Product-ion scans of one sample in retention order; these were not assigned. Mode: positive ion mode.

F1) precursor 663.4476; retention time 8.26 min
Product m/z | relative abundance
117.095 | 100.0
175.137 | 74.9
433.241 | 58.9
375.198 | 48.1
233.177 | 46.3
491.280 | 44.3
389.253 | 42.4
607.367 | 40.6
661.460 | 40.1
549.325 | 39.5
157.127 | 39.0
103.045 | 38.9
186.128 | 29.8
505.337 | 26.3

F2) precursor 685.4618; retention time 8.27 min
Product m/z | relative abundance
117.097 | 100.0
419.224 | 47.0
477.267 | 43.0
103.042 | 40.8
175.137 | 39.9
389.252 | 39.8
593.348 | 37.7
651.393 | 35.7
447.294 | 29.9
115.081 | 29.7
186.128 | 27.8
108.091 | 25.5
361.182 | 25.3
233.176 | 24.4

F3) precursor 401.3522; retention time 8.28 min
Product m/z | relative abundance
109.070 | 100.0
97.070 | 63.0
383.335 | 24.9
123.085 | 16.1
299.240 | 13.6
95.091 | 12.3
121.106 | 12.1
177.132 | 9.5
109.106 | 8.8
133.106 | 8.7
135.120 | 8.5
147.122 | 8.3
110.073 | 7.7
149.138 | 7.6

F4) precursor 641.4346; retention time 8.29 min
Product m/z | relative abundance
117.095 | 100.0
175.137 | 79.4
87.050 | 55.2
612.913 | 51.9
447.257 | 47.8
563.345 | 44.5
99.087 | 42.0
115.080 | 41.5
613.411 | 41.2
505.295 | 40.6
389.243 | 40.1
612.400 | 39.0
447.290 | 38.2
108.089 | 33.2

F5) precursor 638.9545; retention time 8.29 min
Product m/z | relative abundance
117.095 | 100.0
175.137 | 95.7
612.919 | 77.3
612.409 | 67.0
389.213 | 59.0
115.080 | 58.7
233.178 | 51.9
313.203 | 50.4
563.341 | 46.4
108.091 | 45.0
447.261 | 40.7
505.302 | 39.8
581.387 | 39.6
389.255 | 37.8

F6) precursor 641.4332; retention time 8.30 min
Product m/z | relative abundance
175.138 | 100.0
117.095 | 97.9
612.415 | 74.4
331.208 | 66.6
447.261 | 59.4
117.059 | 55.2
505.298 | 53.1
389.250 | 52.7
389.218 | 49.3
612.922 | 48.7
621.383 | 48.4
563.340 | 42.5
313.201 | 39.0
108.091 | 38.3

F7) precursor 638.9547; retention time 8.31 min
Product m/z | relative abundance
117.095 | 100.0
612.420 | 90.6
175.134 | 63.3
447.264 | 57.6
389.253 | 33.5
233.179 | 32.8
621.383 | 30.8
563.345 | 30.2
389.216 | 27.7
612.918 | 27.7
175.100 | 27.3
186.128 | 27.3
331.214 | 26.6
313.197 | 26.5

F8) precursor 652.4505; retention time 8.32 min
Product m/z | relative abundance
117.097 | 100.0
649.415 | 86.7
175.135 | 82.8
649.908 | 81.5
103.042 | 77.7
87.049 | 59.7
389.258 | 58.4
650.077 | 58.4
233.178 | 55.8
648.921 | 48.5
563.376 | 46.4
612.904 | 45.9
607.368 | 45.5
650.409 | 45.5

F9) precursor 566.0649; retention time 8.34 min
Product m/z | relative abundance
117.095 | 100.0
553.336 | 78.7
389.246 | 75.8
447.299 | 70.8
233.178 | 69.7
133.090 | 65.7
462.278 | 60.7
145.092 | 57.3
131.073 | 55.1
115.077 | 54.0
175.140 | 52.8
313.202 | 51.7
563.369 | 49.4
549.349 | 47.8

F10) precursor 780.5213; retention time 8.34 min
Product m/z | relative abundance
117.096 | 100.0
175.137 | 70.3
233.178 | 51.9
157.109 | 49.1
186.128 | 39.2
447.295 | 27.3
389.254 | 24.3
87.048 | 23.9
725.437 | 23.7
493.262 | 23.1
331.215 | 22.5
377.182 | 21.8
609.348 | 21.4
667.385 | 18.3

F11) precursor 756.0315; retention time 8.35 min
Product m/z | relative abundance
117.095 | 100.0
175.136 | 73.0
233.179 | 51.7
752.504 | 42.8
157.126 | 40.3
108.091 | 36.9
99.085 | 35.4
186.126 | 33.2
391.201 | 27.6
389.255 | 25.6
507.275 | 23.9
739.445 | 23.6
157.105 | 22.1
681.402 | 21.5

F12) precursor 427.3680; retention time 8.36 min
Product m/z | relative abundance
165.095 | 100.0
205.125 | 16.6
191.111 | 14.6
177.093 | 10.5
163.116 | 10.1
149.100 | 9.6
203.110 | 8.7
166.096 | 8.1
204.113 | 5.8
206.131 | 5.4
175.113 | 5.0
137.100 | 4.9
201.129 | 4.0
231.142 | 3.6

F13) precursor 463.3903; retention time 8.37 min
Product m/z | relative abundance
165.095 | 100.0
205.125 | 19.7
427.358 | 19.0
166.098 | 16.6
191.111 | 13.7
149.101 | 13.4
428.361 | 11.6
177.094 | 11.6
163.116 | 10.5
231.144 | 7.9
219.143 | 5.9
175.115 | 5.2
203.110 | 4.7
189.093 | 4.6

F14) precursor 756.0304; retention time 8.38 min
Product m/z | relative abundance
117.096 | 100.0
752.507 | 83.3
175.138 | 74.3
233.179 | 44.2
157.127 | 41.6
753.009 | 35.7
103.043 | 34.4
389.251 | 32.5
186.128 | 31.2
449.237 | 29.6
291.221 | 26.3
681.401 | 26.0
623.357 | 25.7
108.090 | 24.6

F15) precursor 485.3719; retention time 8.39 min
Product m/z | relative abundance
483.381 | 100.0
482.374 | 42.4

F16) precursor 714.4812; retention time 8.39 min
Product m/z | relative abundance
117.095 | 100.0
175.137 | 80.7
477.269 | 42.2
593.350 | 35.8
157.107 | 35.7
419.227 | 34.6
651.394 | 34.0
389.254 | 33.9
233.177 | 32.5
108.091 | 31.6
186.126 | 30.6
709.431 | 29.4
313.201 | 28.3
535.310 | 28.0

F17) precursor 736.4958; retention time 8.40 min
Product m/z | relative abundance
117.095 | 100.0
175.137 | 62.3
157.108 | 54.8
313.200 | 38.5
389.250 | 35.4
447.295 | 34.7
186.128 | 33.6
695.417 | 31.7
463.255 | 31.2
637.373 | 31.2
233.179 | 30.0
405.212 | 29.2
347.168 | 26.1
371.241 | 25.9

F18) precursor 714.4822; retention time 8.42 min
Product m/z | relative abundance
117.095 | 100.0
175.136 | 79.8
389.252 | 42.9
709.432 | 42.5
651.394 | 41.2
535.308 | 38.3
477.269 | 35.9
157.109 | 34.8
313.201 | 33.7
447.293 | 33.7
186.127 | 32.2
593.353 | 31.2
99.086 | 27.8
361.185 | 27.8

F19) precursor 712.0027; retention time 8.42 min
Product m/z | relative abundance
117.095 | 100.0
175.137 | 71.4
709.442 | 61.0
593.347 | 42.5
233.179 | 40.8
157.126 | 36.4
103.045 | 36.3
419.223 | 34.8
186.128 | 33.6
157.107 | 33.0
477.268 | 28.9
389.254 | 28.9
708.470 | 27.8
651.391 | 25.3

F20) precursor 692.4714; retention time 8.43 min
Product m/z | relative abundance
175.136 | 100.0
117.095 | 83.7
447.296 | 55.6
491.281 | 52.4
233.178 | 50.3
103.044 | 45.7
99.086 | 44.2
665.408 | 43.7
433.246 | 43.0
157.109 | 42.3
389.249 | 41.3
549.325 | 38.1
157.128 | 33.0
505.334 | 30.7

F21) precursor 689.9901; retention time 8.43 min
Product m/z | relative abundance
117.095 | 100.0
175.136 | 68.6
103.045 | 40.5
491.284 | 38.5
233.180 | 34.8
607.365 | 34.1
157.126 | 31.2
157.109 | 29.2
389.255 | 29.0
549.324 | 28.5
665.409 | 26.8
375.197 | 26.2
115.080 | 24.4
433.240 | 23.4

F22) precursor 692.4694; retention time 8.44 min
Product m/z | relative abundance
117.096 | 100.0
175.137 | 75.6
491.283 | 58.5
103.044 | 55.4
665.410 | 48.8
549.329 | 45.5
447.297 | 40.8
389.253 | 40.2
607.370 | 40.2
433.243 | 36.3
375.201 | 36.2
505.335 | 32.7
233.178 | 31.0
331.209 | 28.2

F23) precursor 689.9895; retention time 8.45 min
Product m/z | relative abundance
117.096 | 100.0
175.137 | 81.5
389.251 | 44.1
186.127 | 38.1
433.243 | 36.3
607.367 | 35.5
233.179 | 30.8
313.201 | 30.7
375.203 | 28.4
331.211 | 28.0
665.411 | 26.9
549.329 | 25.2
157.126 | 25.1
103.044 | 25.0

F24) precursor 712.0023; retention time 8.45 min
Product m/z | relative abundance
708.480 | 100.0
117.095 | 83.8
709.127 | 80.2
709.456 | 58.5
175.136 | 51.7
708.984 | 42.7
708.791 | 36.9
651.392 | 34.5
361.182 | 32.5
477.268 | 30.6
233.177 | 30.2
593.355 | 28.8
535.314 | 28.2
419.229 | 26.9

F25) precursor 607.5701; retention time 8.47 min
Product m/z | relative abundance
369.354 | 100.0
370.356 | 32.2
285.260 | 15.5
189.167 | 13.3
135.121 | 12.6
203.183 | 11.6
243.215 | 11.5
149.137 | 11.4
257.229 | 10.9
163.152 | 10.3
205.198 | 10.0
217.198 | 9.7
179.183 | 7.8
191.182 | 7.7

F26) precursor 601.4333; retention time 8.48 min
Product m/z | relative abundance
175.137 | 100.0
389.251 | 99.5
505.334 | 94.5
447.296 | 93.4
117.096 | 88.6
563.381 | 85.0
331.216 | 56.8
313.202 | 48.2
108.090 | 46.3
99.086 | 37.5
599.373 | 37.1
599.430 | 35.5
157.128 | 34.4
506.341 | 32.0

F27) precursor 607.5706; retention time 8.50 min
Product m/z | relative abundance
369.354 | 100.0
370.357 | 28.7
285.260 | 19.3
189.168 | 16.9
135.121 | 16.2
109.107 | 13.5
257.231 | 13.2
149.136 | 13.0
243.214 | 12.1
163.152 | 11.8
205.199 | 11.3
203.181 | 11.2
123.121 | 10.0
175.150 | 9.5

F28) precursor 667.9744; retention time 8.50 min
Product m/z | relative abundance
117.096 | 100.0
175.136 | 55.7
665.100 | 52.7
664.766 | 41.3
665.435 | 39.9
447.257 | 35.0
233.180 | 33.4
157.126 | 32.1
389.254 | 31.4
641.430 | 31.4
563.340 | 30.4
186.129 | 28.8
641.937 | 27.9
665.773 | 26.9

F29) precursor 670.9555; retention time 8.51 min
Product m/z | relative abundance
117.095 | 100.0
175.137 | 95.1
447.256 | 78.9
641.438 | 72.2
505.302 | 64.7
389.217 | 64.4
447.289 | 62.0
389.252 | 59.9
117.060 | 59.3
563.346 | 55.7
621.382 | 43.2
641.933 | 40.9
99.086 | 40.0
115.080 | 40.0

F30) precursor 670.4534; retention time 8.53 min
Product m/z | relative abundance
175.137 | 100.0
117.095 | 97.6
505.299 | 61.9
563.343 | 55.6
233.180 | 55.5
621.389 | 54.4
389.252 | 46.0
447.261 | 44.1
157.107 | 41.5
641.435 | 40.9
641.939 | 37.1
447.290 | 36.6
389.220 | 34.6
331.208 | 28.7

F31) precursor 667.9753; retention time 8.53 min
Product m/z | relative abundance
665.101 | 100.0
665.434 | 83.9
117.096 | 72.8
175.138 | 72.2
664.766 | 71.2
447.259 | 52.7
641.442 | 48.2
563.339 | 47.3
389.254 | 43.8
641.943 | 43.8
664.452 | 39.7
233.177 | 36.4
621.391 | 34.3
505.301 | 33.2

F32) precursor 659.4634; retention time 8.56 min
Product m/z | relative abundance
117.096 | 100.0
233.178 | 46.8
157.127 | 44.3
175.138 | 42.7
505.302 | 36.9
117.058 | 34.2
505.337 | 31.1
447.255 | 30.0
563.356 | 27.6
99.084 | 27.1
389.250 | 27.1
115.079 | 26.8
657.430 | 24.3
166.094 | 22.4

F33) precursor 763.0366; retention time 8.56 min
Product m/z | relative abundance
117.095 | 100.0
175.137 | 79.9
157.109 | 40.5
157.124 | 40.4
405.212 | 36.6
521.292 | 35.2
233.177 | 34.3
389.255 | 33.1
99.086 | 31.9
695.425 | 30.9
753.460 | 29.5
215.149 | 27.8
103.044 | 26.2
108.091 | 26.0

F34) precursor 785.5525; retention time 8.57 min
Product m/z | relative abundance
175.136 | 100.0
117.095 | 88.5
233.180 | 54.0
739.445 | 42.5
157.128 | 33.6
447.294 | 31.1
389.248 | 29.9
99.084 | 29.7
782.023 | 28.9
157.108 | 28.3
681.403 | 27.8
235.121 | 25.2
115.080 | 24.6
186.126 | 24.6

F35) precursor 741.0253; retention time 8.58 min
Product m/z | relative abundance
117.095 | 100.0
175.136 | 87.0
233.180 | 48.2
87.049 | 39.9
157.127 | 39.4
419.229 | 34.4
389.254 | 34.2
99.085 | 33.4
115.079 | 32.5
651.392 | 32.1
447.294 | 31.1
186.128 | 30.5
313.203 | 30.4
103.044 | 28.8

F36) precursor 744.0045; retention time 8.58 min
Product m/z | relative abundance
117.095 | 100.0
175.137 | 71.8
447.295 | 52.2
389.251 | 50.6
477.271 | 45.7
593.351 | 41.9
186.128 | 40.0
535.310 | 39.6
157.108 | 36.5
709.440 | 29.5
157.126 | 26.9
233.178 | 26.0
505.333 | 24.9
419.226 | 24.7

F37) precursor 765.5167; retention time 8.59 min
Product m/z | relative abundance
117.096 | 100.0
175.137 | 59.9
233.179 | 42.7
405.212 | 40.9
389.252 | 40.6
186.129 | 35.4
447.295 | 33.7
505.338 | 31.7
637.375 | 31.5
579.338 | 31.2
753.460 | 27.4
463.251 | 24.4
157.126 | 24.3
157.108 | 23.6

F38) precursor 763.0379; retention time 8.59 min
Product m/z | relative abundance
117.095 | 100.0
175.137 | 70.8
759.508 | 44.5
233.180 | 35.7
157.126 | 33.0
99.085 | 27.8
157.109 | 26.5
447.291 | 26.4
389.255 | 25.1
405.210 | 22.8
637.380 | 22.4
695.429 | 21.9
313.205 | 20.6
753.456 | 20.6

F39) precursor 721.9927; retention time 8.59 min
Product m/z | relative abundance
117.096 | 100.0
175.137 | 60.4
389.254 | 45.3
433.239 | 41.3
607.367 | 35.4
157.126 | 33.4
665.406 | 32.1
157.108 | 29.3
186.128 | 28.7
313.198 | 28.1
447.293 | 27.5
375.202 | 25.7
549.323 | 25.6
331.213 | 24.6

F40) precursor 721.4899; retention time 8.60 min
Product m/z | relative abundance
117.096 | 100.0
175.137 | 78.4
447.295 | 60.7
186.128 | 57.2
607.372 | 56.4
233.178 | 48.6
389.255 | 41.2
103.043 | 40.1
549.326 | 39.7
491.285 | 39.6
433.245 | 38.5
665.402 | 35.5
375.201 | 33.8
87.049 | 29.9

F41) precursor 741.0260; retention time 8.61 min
Product m/z | relative abundance
175.137 | 100.0
117.095 | 85.4
233.179 | 52.0
709.438 | 51.7
99.085 | 49.8
389.254 | 44.2
157.126 | 43.5
447.294 | 42.3
103.043 | 39.3
477.268 | 37.8
419.231 | 37.1
186.127 | 35.8
115.080 | 35.1
651.396 | 34.8

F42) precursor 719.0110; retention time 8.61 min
Product m/z | relative abundance
175.138 | 100.0
117.095 | 99.4
665.408 | 57.6
389.252 | 55.8
233.181 | 52.2
447.294 | 46.6
433.242 | 46.2
505.334 | 43.2
115.080 | 41.4
103.042 | 38.6
375.206 | 38.5
157.108 | 38.2
99.085 | 37.0
157.125 | 36.0

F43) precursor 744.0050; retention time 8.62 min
Product m/z | relative abundance
117.096 | 100.0
175.137 | 91.4
389.256 | 62.4
593.352 | 54.7
233.178 | 54.1
709.432 | 51.3
477.269 | 48.8
447.295 | 48.5
651.395 | 48.1
505.333 | 42.9
419.228 | 41.3
99.085 | 40.2
361.187 | 38.9
157.123 | 34.7

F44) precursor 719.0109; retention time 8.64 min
Product m/z | relative abundance
117.095 | 100.0
175.137 | 68.5
103.044 | 42.0
233.180 | 41.4
491.286 | 39.3
157.125 | 38.5
186.129 | 37.8
549.326 | 34.7
607.365 | 34.0
447.291 | 33.9
375.201 | 31.2
665.411 | 29.7
389.254 | 29.0
433.243 | 28.8

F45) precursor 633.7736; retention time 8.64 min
Product m/z | relative abundance
389.252 | 100.0
117.096 | 98.1
447.297 | 91.4
505.334 | 86.0
175.137 | 83.6
563.382 | 56.6
313.201 | 45.7
448.294 | 37.3
233.177 | 34.2
621.428 | 33.9
133.091 | 31.6
99.086 | 27.8
115.080 | 27.8
371.241 | 26.7

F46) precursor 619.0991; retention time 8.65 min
Product m/z | relative abundance
117.096 | 100.0
175.135 | 77.1
389.255 | 43.0
133.091 | 38.8
447.300 | 38.5
505.334 | 32.7
87.049 | 28.5
99.086 | 28.4
115.080 | 28.0
144.082 | 25.3
539.312 | 25.1
89.065 | 24.8
371.241 | 24.8
597.343 | 24.0

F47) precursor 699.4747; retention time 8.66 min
Product m/z | relative abundance
117.094 | 100.0
175.136 | 87.7
505.305 | 69.3
233.176 | 64.3
133.091 | 63.6
621.377 | 61.9
447.298 | 61.7
157.126 | 56.3
447.254 | 50.0
563.351 | 49.2
89.065 | 49.0
389.254 | 48.5
115.080 | 47.6
679.429 | 47.3

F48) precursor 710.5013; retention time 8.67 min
Product m/z | relative abundance
175.136 | 100.0
117.095 | 96.3
133.091 | 51.3
115.080 | 45.8
157.128 | 40.9
433.246 | 37.1
707.463 | 35.3
447.299 | 34.3
99.084 | 32.9
177.116 | 32.1
491.284 | 30.4
233.176 | 27.5
707.980 | 26.6
103.044 | 26.5

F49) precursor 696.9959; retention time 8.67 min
Product m/z | relative abundance
175.137 | 100.0
117.096 | 92.5
233.177 | 55.4
117.059 | 43.5
87.049 | 40.7
99.085 | 39.8
447.260 | 38.8
186.127 | 36.9
115.079 | 35.5
389.250 | 35.0
621.386 | 33.1
157.109 | 32.1
133.091 | 29.9
177.116 | 28.9

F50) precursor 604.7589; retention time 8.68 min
Product m/z | relative abundance
117.095 | 100.0
389.254 | 77.9
447.293 | 64.8
175.137 | 61.7
369.352 | 47.8
331.210 | 46.3
505.337 | 45.4
133.091 | 44.9
99.086 | 37.3
177.117 | 37.0
553.315 | 32.1
563.378 | 32.0
233.178 | 30.4
437.240 | 29.2

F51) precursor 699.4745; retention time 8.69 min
Product m/z | relative abundance
117.095 | 100.0
447.293 | 64.4
175.138 | 62.6
505.337 | 60.1
621.385 | 58.0
389.253 | 53.6
670.457 | 53.1
389.215 | 51.5
447.261 | 50.0
563.342 | 46.4
505.304 | 45.5
233.177 | 44.6
99.086 | 39.1
157.108 | 38.7

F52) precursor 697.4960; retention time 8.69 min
Product m/z | relative abundance
117.096 | 100.0
175.137 | 91.2
233.178 | 49.1
117.058 | 45.9
157.126 | 42.0
447.296 | 41.0
447.256 | 40.0
133.090 | 38.3
389.250 | 35.4
505.297 | 33.1
670.464 | 32.7
115.079 | 29.9
621.378 | 29.8
679.419 | 29.5

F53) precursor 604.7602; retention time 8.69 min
Product m/z | relative abundance
117.096 | 100.0
447.297 | 92.5
389.253 | 83.3
175.137 | 70.6
331.207 | 60.5
505.334 | 60.4
437.239 | 60.0
313.198 | 55.8
553.317 | 48.4
144.080 | 42.6
495.274 | 42.0
563.379 | 39.5
255.158 | 36.5
506.341 | 35.8

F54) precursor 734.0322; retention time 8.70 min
Product m/z | relative abundance
117.095 | 100.0
306.281 | 65.0
175.137 | 62.6
186.128 | 38.8
99.085 | 38.6
732.460 | 36.7
579.375 | 32.1
191.131 | 30.7
389.250 | 28.9
463.286 | 28.8
157.125 | 28.0
157.111 | 26.7
521.329 | 25.5
133.090 | 25.2

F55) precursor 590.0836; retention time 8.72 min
Product m/z | relative abundance
117.096 | 100.0
389.252 | 84.9
447.294 | 66.7
313.200 | 49.3
393.211 | 48.5
505.337 | 47.1
331.212 | 44.7
133.091 | 37.4
567.337 | 35.5
509.298 | 34.7
99.085 | 34.4
175.137 | 34.2
587.546 | 30.2
371.241 | 29.1

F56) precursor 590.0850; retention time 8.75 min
Product m/z | relative abundance
389.253 | 100.0
447.294 | 96.6
117.096 | 91.9
567.336 | 75.3
509.296 | 66.7
313.199 | 62.4
505.336 | 61.8
331.214 | 57.2
563.375 | 57.2
393.211 | 54.9
587.549 | 52.5
133.090 | 47.3
175.137 | 41.0
99.087 | 38.8

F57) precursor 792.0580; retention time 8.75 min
Product m/z | relative abundance
117.096 | 100.0
175.137 | 74.9
233.178 | 48.8
389.252 | 34.9
157.126 | 33.5
695.421 | 30.2
447.292 | 30.0
788.536 | 29.5
521.295 | 26.7
313.201 | 26.5
103.045 | 26.0
753.464 | 26.0
186.129 | 25.1
637.376 | 22.7

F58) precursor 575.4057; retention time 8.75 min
Product m/z | relative abundance
117.095 | 100.0
389.251 | 91.7
505.332 | 72.8
447.293 | 66.7
175.137 | 53.6
133.092 | 45.0
331.216 | 44.5
563.382 | 44.1
371.246 | 33.8
349.180 | 32.6
255.163 | 29.5
407.233 | 29.3
465.268 | 29.0
534.339 | 27.9

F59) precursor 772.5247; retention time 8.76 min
Product m/z | relative abundance
117.095 | 100.0
175.136 | 60.0
186.129 | 51.2
447.293 | 50.1
651.394 | 46.0
233.178 | 45.0
505.337 | 40.3
389.254 | 38.5
767.477 | 36.0
709.435 | 35.8
157.108 | 34.4
419.228 | 32.1
593.351 | 32.1
535.308 | 31.5

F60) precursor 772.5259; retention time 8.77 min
Product m/z | relative abundance
117.096 | 100.0
175.137 | 55.8
389.252 | 34.3
505.330 | 34.1
477.268 | 31.7
233.178 | 30.5
767.472 | 29.8
447.296 | 28.6
535.312 | 27.8
186.128 | 27.2
593.349 | 26.8
651.396 | 26.4
709.432 | 26.4
419.226 | 25.2

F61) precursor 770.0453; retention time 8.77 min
Product m/z | relative abundance
117.096 | 100.0
175.136 | 78.7
233.179 | 48.1
767.476 | 41.4
389.252 | 37.5
99.085 | 32.7
447.296 | 31.8
709.436 | 31.7
186.128 | 30.7
651.397 | 30.7
593.354 | 27.1
157.109 | 26.1
157.124 | 24.9
535.309 | 24.5

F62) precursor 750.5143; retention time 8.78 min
Product m/z | relative abundance
747.820 | 100.0
747.485 | 78.1
748.154 | 69.6
117.095 | 65.2
175.137 | 59.2
447.295 | 58.2
389.253 | 49.1
748.488 | 47.2
723.449 | 44.2
665.409 | 39.9
607.366 | 38.7
233.178 | 36.9
433.243 | 35.0
157.108 | 34.5

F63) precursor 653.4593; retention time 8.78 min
Product m/z | relative abundance
117.096 | 100.0
175.136 | 91.0
133.091 | 62.9
99.084 | 52.2
166.094 | 39.9
505.332 | 37.0
595.394 | 36.0
650.415 | 31.8
447.297 | 31.2
137.112 | 31.0
650.085 | 31.0
177.114 | 28.6
115.079 | 27.6
144.080 | 26.7

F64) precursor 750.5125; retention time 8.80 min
Product m/z | relative abundance
747.820 | 100.0
747.487 | 93.1
117.095 | 85.5
748.154 | 67.7
175.137 | 65.7
665.410 | 54.8
748.489 | 52.6
549.324 | 52.1
233.177 | 49.2
389.254 | 48.8
186.129 | 47.0
157.108 | 46.1
723.448 | 45.6
447.290 | 44.5

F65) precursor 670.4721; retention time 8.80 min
Product m/z | relative abundance
447.294 | 100.0
389.251 | 78.0
117.095 | 74.6
175.137 | 67.0
563.380 | 63.2
505.337 | 63.1
621.419 | 42.6
331.210 | 39.5
233.178 | 36.7
186.127 | 36.5
157.107 | 34.2
313.199 | 31.8
390.259 | 27.7
157.127 | 26.7

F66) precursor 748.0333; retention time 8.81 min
Product m/z | relative abundance
117.095 | 100.0
175.137 | 75.8
233.177 | 50.3
389.251 | 44.3
607.368 | 40.8
157.108 | 40.4
447.293 | 40.2
103.043 | 39.3
433.243 | 37.5
723.450 | 35.3
375.201 | 33.9
115.080 | 31.5
186.128 | 31.0
157.127 | 30.8

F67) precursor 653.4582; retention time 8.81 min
Product m/z | relative abundance
175.136 | 100.0
117.095 | 93.4
447.293 | 79.5
133.089 | 59.0
99.085 | 54.0
505.332 | 54.0
389.254 | 52.9
115.081 | 48.4
331.210 | 43.4
157.125 | 38.3
583.334 | 36.7
641.373 | 36.4
477.285 | 34.4
233.177 | 34.3

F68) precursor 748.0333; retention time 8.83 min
Product m/z | relative abundance
175.136 | 100.0
117.095 | 99.6
233.178 | 59.9
157.126 | 55.8
99.085 | 54.8
744.510 | 47.3
389.253 | 44.1
607.369 | 42.1
549.326 | 38.5
433.243 | 34.9
447.298 | 34.6
186.129 | 31.7
491.284 | 31.1
161.085 | 30.5

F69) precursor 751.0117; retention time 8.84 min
Product m/z | relative abundance
747.813 | 100.0
175.138 | 83.6
117.095 | 69.4
748.152 | 52.0
447.296 | 42.5
747.485 | 41.7
433.242 | 41.1
389.251 | 40.2
115.080 | 36.6
607.375 | 33.1
665.414 | 33.0
549.325 | 32.8
331.212 | 32.5
233.177 | 31.8

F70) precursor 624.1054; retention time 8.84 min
Product m/z | relative abundance
622.031 | 100.0
117.096 | 27.1
175.136 | 19.4
505.334 | 16.6
621.412 | 15.5
611.365 | 15.3
133.090 | 14.5
563.377 | 14.3
389.252 | 14.2
447.295 | 13.5
233.180 | 12.2
157.126 | 11.7
115.079 | 11.6
99.086 | 9.7

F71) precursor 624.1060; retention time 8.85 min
Product m/z | relative abundance
622.030 | 100.0
117.095 | 32.0
175.137 | 22.0
447.293 | 21.1
389.255 | 18.1
505.339 | 17.9
133.090 | 16.7
89.064 | 11.2
553.318 | 11.0
177.116 | 10.5
621.417 | 10.4
437.236 | 10.0
563.378 | 9.7
331.215 | 9.6

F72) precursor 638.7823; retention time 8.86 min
Product m/z | relative abundance
447.298 | 100.0
117.095 | 91.8
175.137 | 84.5
389.256 | 78.1
505.334 | 77.9
133.090 | 72.5
144.081 | 51.6
563.377 | 49.0
621.428 | 47.8
233.177 | 40.9
331.212 | 40.4
481.265 | 38.5
539.303 | 37.4
635.409 | 36.5

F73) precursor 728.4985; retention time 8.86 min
Product m/z | relative abundance
117.095 | 100.0
175.137 | 63.8
447.258 | 62.9
389.255 | 49.6
447.297 | 48.6
621.385 | 46.8
389.216 | 45.1
117.060 | 43.7
563.346 | 42.0
505.295 | 36.1
157.108 | 33.2
233.177 | 32.6
186.127 | 31.3
99.085 | 31.2

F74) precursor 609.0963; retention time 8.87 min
Product m/z | relative abundance
117.096 | 100.0
389.255 | 73.4
447.297 | 68.7
133.091 | 60.5
175.138 | 59.8
99.085 | 53.3
505.335 | 49.9
233.179 | 43.3
157.126 | 39.6
371.241 | 39.1
177.115 | 37.4
393.210 | 37.2
469.290 | 34.0
563.373 | 32.8

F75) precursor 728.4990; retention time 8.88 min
Product m/z | relative abundance
117.096 | 100.0
447.295 | 87.7
175.137 | 82.6
389.252 | 79.0
447.260 | 71.6
505.328 | 57.7
563.343 | 52.6
621.388 | 51.9
233.179 | 49.2
563.375 | 46.6
505.297 | 46.3
186.127 | 45.8
389.222 | 44.8
313.202 | 44.4

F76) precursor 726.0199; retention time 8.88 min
Product m/z | relative abundance
117.096 | 100.0
175.137 | 66.4
389.252 | 44.3
563.346 | 39.7
447.295 | 34.6
233.177 | 34.1
99.085 | 30.1
447.260 | 30.0
157.125 | 29.6
621.386 | 29.4
679.439 | 28.0
505.335 | 27.6
117.058 | 25.2
389.219 | 23.6

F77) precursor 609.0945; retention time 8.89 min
Product m/z | relative abundance
447.293 | 100.0
117.095 | 97.2
389.255 | 94.7
133.090 | 86.4
563.375 | 69.8
393.214 | 68.3
175.136 | 65.2
505.338 | 61.5
567.339 | 51.1
313.203 | 47.6
99.085 | 44.5
331.213 | 42.4
87.049 | 41.4
177.116 | 37.7

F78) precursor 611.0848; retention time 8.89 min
Product m/z | relative abundance
447.294 | 100.0
389.254 | 91.3
117.096 | 68.3
175.136 | 67.2
393.215 | 66.3
505.333 | 61.1
133.090 | 55.0
313.201 | 44.2
440.268 | 38.1
382.228 | 36.0
567.336 | 35.6
157.125 | 33.5
390.254 | 33.5
233.180 | 32.2

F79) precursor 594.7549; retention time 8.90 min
Product m/z | relative abundance
117.095 | 100.0
389.252 | 96.0
447.294 | 90.9
505.332 | 64.0
331.208 | 54.2
175.137 | 53.7
177.117 | 51.4
99.086 | 46.9
133.090 | 46.9
313.202 | 45.2
349.183 | 43.2
563.378 | 42.7
581.356 | 39.2
465.262 | 38.3

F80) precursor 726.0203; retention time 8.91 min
Product m/z | relative abundance
117.096 | 100.0
175.138 | 79.7
722.498 | 67.9
157.126 | 54.4
447.258 | 47.6
389.253 | 41.4
186.127 | 36.3
722.997 | 35.3
447.291 | 34.2
117.059 | 32.2
389.223 | 31.0
331.208 | 30.1
233.179 | 28.3
115.080 | 27.2

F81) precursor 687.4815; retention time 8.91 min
Product m/z | relative abundance
133.090 | 100.0
117.094 | 87.9
175.137 | 77.5
177.118 | 57.2
89.065 | 40.7
115.079 | 38.2
233.180 | 37.7
393.210 | 34.9
447.296 | 32.1
99.085 | 30.5
157.128 | 30.2
681.436 | 30.0
87.049 | 28.0
425.266 | 27.7

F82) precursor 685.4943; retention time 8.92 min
Product m/z | relative abundance
133.090 | 100.0
117.095 | 77.4
683.437 | 66.1
175.136 | 63.2
177.117 | 55.6
89.064 | 44.1
233.181 | 42.7
157.124 | 41.7
683.774 | 37.8
629.754 | 35.6
669.404 | 29.5
99.084 | 28.8
166.096 | 28.7
115.081 | 28.4

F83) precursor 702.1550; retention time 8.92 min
Product m/z | relative abundance
699.480 | 100.0
699.975 | 76.6
700.479 | 38.5
117.096 | 17.6
175.137 | 15.5
133.091 | 11.0
447.292 | 10.3
87.051 | 8.6
166.093 | 8.2
644.431 | 7.9
115.081 | 7.6
89.064 | 7.4
505.336 | 7.3
621.419 | 6.9

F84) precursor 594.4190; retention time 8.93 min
Product m/z | relative abundance
447.291 | 100.0
389.250 | 99.0
505.332 | 79.2
117.095 | 76.6
133.091 | 64.1
563.373 | 63.3
313.201 | 55.6
175.137 | 54.2
581.347 | 50.6
331.211 | 46.7
349.182 | 44.5
592.379 | 35.3
476.300 | 31.2
465.268 | 30.5

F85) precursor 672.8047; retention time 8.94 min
Product m/z | relative abundance
670.457 | 100.0
670.959 | 73.5
669.446 | 22.1
669.949 | 16.9
117.096 | 15.2
133.090 | 11.2
175.138 | 9.5
177.117 | 7.6
99.085 | 6.7
615.078 | 5.9
87.049 | 5.3
89.065 | 5.2
157.126 | 5.0
669.764 | 4.7

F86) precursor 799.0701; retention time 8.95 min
Product m/z | relative abundance
175.137 | 100.0
117.095 | 99.9
447.295 | 54.5
233.178 | 49.2
593.350 | 46.1
709.431 | 42.9
99.084 | 42.8
389.254 | 41.8
796.519 | 39.7
115.079 | 37.9
767.479 | 36.7
186.126 | 35.5
157.126 | 35.0
535.313 | 32.7

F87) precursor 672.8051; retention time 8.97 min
Product m/z | relative abundance
670.458 | 100.0
670.961 | 71.3
117.095 | 18.7
669.443 | 14.1
389.250 | 13.2
133.091 | 12.8
669.950 | 12.7
447.292 | 12.2
99.086 | 11.9
177.117 | 11.6
505.341 | 10.8
175.138 | 9.4
144.083 | 9.2
87.048 | 8.8

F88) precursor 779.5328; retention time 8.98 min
Product m/z | relative abundance
117.096 | 100.0
175.137 | 96.2
447.295 | 65.4
389.252 | 57.3
186.129 | 55.3
607.372 | 48.0
505.336 | 46.2
491.284 | 43.8
103.043 | 42.9
433.243 | 42.1
549.326 | 41.7
665.410 | 41.2
723.453 | 41.0
233.178 | 38.5

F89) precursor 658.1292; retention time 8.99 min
Product m/z | relative abundance
117.095 | 100.0
175.137 | 79.0
505.335 | 65.9
133.090 | 64.2
447.296 | 57.3
99.086 | 55.4
389.251 | 54.4
115.079 | 48.8
655.391 | 44.7
655.431 | 43.4
233.178 | 38.4
157.127 | 38.0
563.382 | 36.6
89.065 | 35.2

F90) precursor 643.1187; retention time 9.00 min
Product m/z | relative abundance
117.096 | 100.0
133.090 | 76.9
175.137 | 58.2
177.118 | 50.0
89.065 | 49.6
157.127 | 45.8
640.422 | 40.8
233.179 | 38.5
99.085 | 35.1
115.080 | 33.7
361.220 | 29.8
593.384 | 29.3
641.435 | 27.2
640.082 | 26.1

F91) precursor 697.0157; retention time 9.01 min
Product m/z | relative abundance
117.096 | 100.0
505.337 | 98.3
175.137 | 84.0
447.294 | 82.5
389.253 | 68.7
621.420 | 68.5
563.378 | 68.4
233.177 | 48.9
157.125 | 39.6
679.461 | 39.6
157.110 | 36.5
186.128 | 31.4
99.085 | 29.9
313.202 | 29.5

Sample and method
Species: Mus musculus
MS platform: impact
Extract: 50% methanol
Infection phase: post
Time: day 90 post-infection
Health: Chagas disease (infected)
Method: LC-MS C18 positive ESI, maXis Impact
Latitude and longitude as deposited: 32.84 N, 117.26 W
Treatment: Trypanosoma cruzi infection (CL+Luc)
Material: feces
Tags: Chagas, fecal, Trypanosoma cruzi
